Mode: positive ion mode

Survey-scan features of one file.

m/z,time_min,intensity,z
630.500,2.70,4.5e3,-
638.811,2.70,4.5e3,-
915.447,2.70,4.4e3,-
441.230,2.70,4.3e3,1
905.225,2.70,4.1e3,-
953.950,2.70,3.9e3,2
905.021,2.70,3.7e3,-
904.828,2.70,3.7e3,-
796.857,2.70,3.5e3,2
991.220,2.70,3.5e3,2
873.426,2.70,3.4e3,2
207.122,2.70,3.4e3,-
759.573,2.71,2.8e4,-
766.563,2.71,2.6e4,-
948.962,2.71,2.5e4,-
766.359,2.71,2.1e4,1
947.957,2.71,1.5e4,-
766.961,2.71,1.3e4,-
793.381,2.71,9.6e3,-
830.599,2.71,9.6e3,-
830.401,2.71,8.5e3,-
957.697,2.71,7.6e3,1
793.580,2.71,6.4e3,-
774.150,2.71,6.2e3,-
638.965,2.71,5.0e3,3
773.952,2.71,4.9e3,-
330.204,2.71,4.8e3,-
793.781,2.71,4.7e3,-
774.349,2.71,4.6e3,-
763.763,2.71,4.0e3,-
393.757,2.71,3.9e3,-
953.699,2.71,3.7e3,2
783.629,2.71,3.7e3,-
904.816,2.71,3.6e3,-
967.428,2.71,3.6e3,-
774.547,2.71,3.5e3,-
915.199,2.71,3.4e3,2
763.167,2.71,5.1e3,-
991.473,2.71,3.6e3,-
749.371,2.72,1.9e4,2
749.124,2.72,1.3e4,2
640.325,2.72,8.4e3,2
998.824,2.72,4.4e3,-
755.364,2.72,3.9e3,-
662.309,2.72,3.9e3,2
573.303,2.72,4.8e3,2
583.699,2.72,3.4e3,-
516.305,2.73,5.7e3,2
486.588,2.73,3.7e3,-
491.931,2.73,1.9e4,3
737.390,2.73,7.3e3,2
504.581,2.73,4.8e3,3
610.702,2.74,7.8e3,3
958.194,2.74,5.6e3,-
458.277,2.74,4.9e3,2
458.529,2.74,4.4e3,-
487.973,2.74,4.3e3,-
478.489,2.74,2.2e4,2
478.239,2.74,2.1e4,-
637.311,2.74,8.5e3,3
487.721,2.74,4.0e3,2
540.782,2.74,3.7e3,-
279.092,2.75,7.2e3,-
400.582,2.75,5.7e3,3
231.904,2.75,5.3e3,-
431.028,2.75,4.0e3,-
437.236,2.75,3.1e4,1
432.279,2.75,3.0e4,1
300.198,2.75,1.5e4,2
538.784,2.75,1.4e4,-
538.531,2.75,1.1e4,2
415.252,2.75,8.4e3,-
539.280,2.75,4.4e3,-
126.995,2.75,4.1e3,-
236.073,2.75,3.9e3,-
591.297,2.75,3.7e3,-
431.226,2.75,3.5e3,-
360.238,2.76,4.7e3,-
343.539,2.76,4.3e3,3
263.138,2.76,3.5e3,-
343.127,2.76,9.3e3,-
509.263,2.77,3.6e3,-
248.220,2.78,1.2e4,-
397.226,2.78,7.8e3,-
544.624,2.78,4.6e3,3
441.787,2.79,7.1e3,2
442.926,2.79,7.0e3,-
562.052,2.79,4.3e3,-
882.565,2.79,4.1e3,-
245.135,2.79,5.0e3,-
184.002,2.80,1.3e4,-
126.989,2.80,4.2e3,-
670.332,2.80,3.7e3,2
609.295,2.80,1.5e4,1
305.151,2.80,9.7e3,2
555.362,2.80,4.3e3,1
462.255,2.81,6.0e3,-
273.951,2.81,5.5e3,-
409.198,2.81,5.0e3,3
443.598,2.81,4.4e3,-
384.535,2.81,3.6e3,3
141.001,2.81,7.1e3,-
273.095,2.82,4.5e3,-
279.096,2.83,6.5e3,-
476.306,2.84,2.3e4,1
481.262,2.84,1.7e4,1
431.999,2.84,5.7e3,-
451.740,2.84,3.4e3,-
307.482,2.85,1.6e4,2
308.481,2.85,3.6e3,-
597.991,2.85,3.5e3,1
539.785,2.85,3.5e3,2
433.938,2.86,9.5e3,2
231.907,2.86,5.6e3,-
578.920,2.86,4.1e3,-
147.035,2.86,3.8e3,-
594.615,2.87,1.4e4,3
434.193,2.87,9.1e3,-
469.501,2.87,1.6e4,2
469.750,2.87,1.6e4,-
625.664,2.87,7.9e3,3
402.686,2.87,5.6e3,-
626.326,2.87,4.6e3,-
402.938,2.87,4.4e3,-
470.254,2.87,4.3e3,-
847.890,2.87,4.1e3,2
785.393,2.87,3.8e3,2
520.803,2.88,2.7e4,2
523.935,2.88,2.3e4,3
393.956,2.88,6.5e3,-
416.226,2.88,4.2e3,-
536.580,2.88,4.1e3,3
892.417,2.88,3.9e3,-
892.558,2.88,3.4e3,-
516.312,2.89,6.8e3,1
637.860,2.89,4.2e3,-
638.373,2.89,3.7e3,-
231.910,2.90,5.2e3,-
475.326,2.90,4.6e3,-
681.377,2.90,4.1e3,2
236.073,2.90,3.6e3,-
520.332,2.91,1.5e4,-
525.287,2.91,1.1e4,-
445.256,2.91,7.2e3,-
445.008,2.91,6.4e3,2
334.220,2.91,9.3e3,1
168.024,2.92,3.7e3,-
126.990,2.92,4.6e3,-
471.008,2.93,3.7e3,2
255.945,2.93,1.6e4,-
304.213,2.93,3.7e3,-
279.096,2.94,6.8e3,-
532.622,2.94,3.5e3,3
600.353,2.94,5.6e3,2
515.954,2.94,4.4e3,-
400.241,2.95,1.1e4,3
448.213,2.95,6.7e3,3
610.841,2.95,4.0e3,-
231.907,2.95,5.4e3,-
514.802,2.95,4.1e3,2
654.572,2.96,3.6e3,-
272.933,2.96,7.8e3,-
257.975,2.97,4.8e3,-
564.358,2.97,1.1e4,-
956.740,2.98,1.5e4,-
956.885,2.98,1.4e4,-
956.595,2.98,1.3e4,1
957.025,2.98,1.2e4,-
956.455,2.98,9.5e3,-
837.278,2.98,7.9e3,-
837.400,2.98,7.7e3,-
957.165,2.98,7.5e3,-
837.149,2.98,6.3e3,2
837.022,2.98,5.5e3,2
957.305,2.98,5.3e3,-
611.969,2.99,1.5e4,-
612.635,2.99,8.2e3,-
459.983,2.99,7.6e3,-
468.967,2.99,5.2e3,-
468.714,2.99,4.9e3,2
218.974,2.99,3.9e3,-
236.999,3.00,5.2e3,-
624.952,3.00,3.4e3,-
183.185,3.00,1.0e4,1
156.041,3.00,8.0e3,-
219.150,3.00,5.8e3,-
241.130,3.00,4.5e3,-
265.223,3.01,6.3e3,-
783.356,3.01,3.6e3,-
188.919,3.02,1.1e4,-
273.955,3.02,8.0e3,-
280.094,3.02,4.9e3,-
556.325,3.02,3.5e3,-
783.852,3.03,1.9e4,2
141.000,3.03,7.0e3,-
167.549,3.03,4.5e3,-
535.557,3.03,9.9e3,3
608.383,3.03,7.2e3,1
179.064,3.03,4.7e3,-
298.040,3.03,4.3e3,-
626.843,3.03,4.2e3,-
613.337,3.03,4.2e3,-
652.026,3.03,4.1e3,-
536.231,3.04,4.2e3,-
930.292,3.05,4.6e3,-
930.441,3.05,4.3e3,-
478.290,3.05,4.0e3,-
457.257,3.06,7.0e3,-
930.148,3.06,3.8e3,-
689.364,3.06,3.2e4,1
552.097,3.06,2.4e4,-
689.114,3.06,1.8e4,2
689.866,3.06,1.3e4,-
552.301,3.06,9.9e3,-
698.850,3.06,7.7e3,2
540.040,3.06,7.1e3,-
559.486,3.06,7.0e3,-
457.011,3.06,6.0e3,2
539.791,3.06,5.6e3,2
459.914,3.06,5.4e3,3
656.843,3.06,4.8e3,-
552.295,3.07,9.3e3,-
656.595,3.07,5.3e3,2
559.087,3.07,5.1e3,1
502.772,3.07,4.9e3,2
698.597,3.07,4.9e3,-
460.081,3.07,4.6e3,-
559.685,3.07,3.7e3,-
559.288,3.08,7.9e3,-
272.933,3.08,7.2e3,-
481.234,3.08,5.9e3,3
556.990,3.09,8.8e3,3
326.067,3.09,4.4e3,-
652.406,3.09,4.3e3,-
443.011,3.10,9.3e3,-
239.966,3.10,7.1e3,-
443.005,3.11,6.9e3,-
443.262,3.11,4.7e3,-
726.338,3.11,1.5e4,2
243.206,3.11,1.5e4,1
497.209,3.12,5.7e3,3
470.761,3.12,9.8e3,2
272.936,3.12,7.5e3,-
185.116,3.12,4.4e3,-
513.815,3.12,4.2e3,-
231.904,3.13,5.4e3,-
936.272,3.13,4.7e3,-
935.984,3.13,4.7e3,-
123.040,3.13,1.2e4,-
936.128,3.13,4.6e3,-
345.126,3.13,4.4e3,-
935.848,3.13,3.5e3,-
255.942,3.14,1.2e4,-
936.411,3.14,3.4e3,-
273.166,3.14,1.4e4,1
713.683,3.14,8.8e3,3
713.420,3.15,5.1e3,-
545.255,3.15,3.4e3,-
229.139,3.15,2.3e4,1
217.107,3.15,7.4e3,-
218.974,3.15,3.8e3,-
173.080,3.15,3.5e3,-
239.088,3.16,3.0e4,-
291.112,3.16,3.7e3,-
272.933,3.16,7.3e3,-
460.255,3.16,3.7e3,-
782.066,3.17,4.0e3,-
781.740,3.17,6.5e3,-
803.384,3.17,3.7e3,3
810.714,3.18,4.8e3,3
788.725,3.18,3.4e3,3
229.142,3.19,1.7e4,-
134.117,3.19,4.4e3,-
188.069,3.20,3.8e3,-
710.612,3.21,3.7e3,-
799.059,3.21,3.4e3,2
503.537,3.21,5.1e3,2
503.784,3.21,4.8e3,-
799.188,3.21,4.4e3,-
913.345,3.21,3.9e3,-
799.314,3.21,3.4e3,-
913.215,3.22,3.4e3,-
735.393,3.22,4.7e3,2
588.520,3.23,5.0e3,-
588.721,3.23,4.9e3,-
735.643,3.23,3.7e3,-
431.709,3.24,8.9e3,2
645.595,3.25,4.6e3,-
645.341,3.25,3.5e3,2
695.556,3.25,9.0e3,1
957.151,3.25,7.0e3,-
956.998,3.25,6.8e3,-
957.425,3.25,5.4e3,-
232.166,3.25,4.7e3,-
579.804,3.25,4.4e3,-
174.127,3.25,3.5e3,-
695.759,3.26,1.9e4,-
695.961,3.26,1.8e4,-
696.161,3.26,1.3e4,-
695.562,3.26,9.2e3,1
579.968,3.26,8.9e3,3
580.134,3.26,8.0e3,-
957.286,3.26,7.8e3,-
957.138,3.26,7.6e3,-
696.360,3.26,7.3e3,-
622.344,3.26,5.6e3,2
956.852,3.26,5.2e3,1
869.695,3.26,4.7e3,-
869.445,3.26,4.7e3,2
257.979,3.26,4.5e3,-
957.565,3.26,3.6e3,-
259.203,3.27,2.1e4,-
203.063,3.27,1.0e4,-
718.366,3.27,3.6e3,-
272.936,3.27,7.8e3,-
553.530,3.28,1.7e4,2
983.578,3.28,4.2e3,-
983.863,3.28,3.6e3,-
553.782,3.28,2.3e4,-
737.703,3.28,9.1e3,3
554.285,3.28,7.1e3,-
793.429,3.28,4.6e3,1
90.526,3.28,3.8e3,-
794.103,3.28,3.7e3,-
983.719,3.28,3.6e3,-
256.168,3.29,5.2e3,-
299.109,3.30,2.5e4,1
315.077,3.30,3.7e3,-
406.652,3.31,1.0e4,2
996.612,3.32,8.1e3,-
285.131,3.32,2.6e4,1
766.856,3.32,1.8e4,-
769.614,3.32,1.7e4,-
779.613,3.32,1.6e4,-
857.471,3.32,1.3e4,-
952.522,3.32,8.3e3,-
996.406,3.32,7.9e3,-
659.828,3.32,6.9e3,-
714.054,3.32,5.5e3,-
651.362,3.32,5.5e3,-
767.168,3.32,4.7e3,-
848.274,3.32,4.6e3,-
857.875,3.32,4.5e3,-
846.269,3.33,2.7e4,-
939.740,3.33,1.8e4,-
830.509,3.33,1.7e4,-
940.180,3.33,1.6e4,-
712.086,3.33,1.6e4,-
247.086,3.33,1.4e4,-
272.936,3.33,6.6e3,-
952.405,3.33,6.2e3,3
952.853,3.33,6.1e3,-
952.293,3.33,4.8e3,3
713.944,3.33,4.6e3,-
943.955,3.33,3.6e3,3
906.469,3.33,3.4e3,-
939.849,3.33,2.3e4,-
846.369,3.33,2.0e4,-
705.560,3.33,1.5e4,-
906.009,3.33,1.2e4,-
939.624,3.33,1.1e4,3
996.508,3.33,8.6e3,-
849.860,3.33,6.6e3,-
846.572,3.33,6.6e3,-
944.178,3.33,5.2e3,-
705.725,3.33,4.7e3,-
944.067,3.33,4.7e3,-
651.059,3.34,2.4e4,-
279.092,3.34,7.8e3,-
779.796,3.35,8.5e3,-
769.784,3.35,4.8e3,-
240.150,3.35,1.9e4,-
940.069,3.36,2.0e4,-
940.407,3.36,7.3e3,-
536.281,3.36,7.0e3,2
708.311,3.36,3.9e3,-
940.294,3.36,9.9e3,-
940.516,3.36,4.1e3,-
478.252,3.36,3.6e3,3
594.547,3.37,1.8e4,-
594.295,3.37,1.5e4,2
942.396,3.37,7.5e3,2
595.050,3.37,6.1e3,-
792.060,3.37,5.9e3,3
604.029,3.37,3.5e3,-
998.625,3.37,1.1e4,-
272.933,3.37,7.0e3,-
641.245,3.37,5.2e3,-
663.865,3.37,4.6e3,-
664.112,3.37,3.5e3,-
998.934,3.38,7.7e3,-
566.564,3.38,7.2e3,-
998.812,3.39,1.1e4,1
566.314,3.39,5.9e3,2
922.395,3.39,3.5e3,3
830.351,3.39,8.0e3,-
922.619,3.39,3.7e3,-
257.975,3.39,3.5e3,-
991.569,3.40,8.5e3,-
427.676,3.40,4.9e3,-
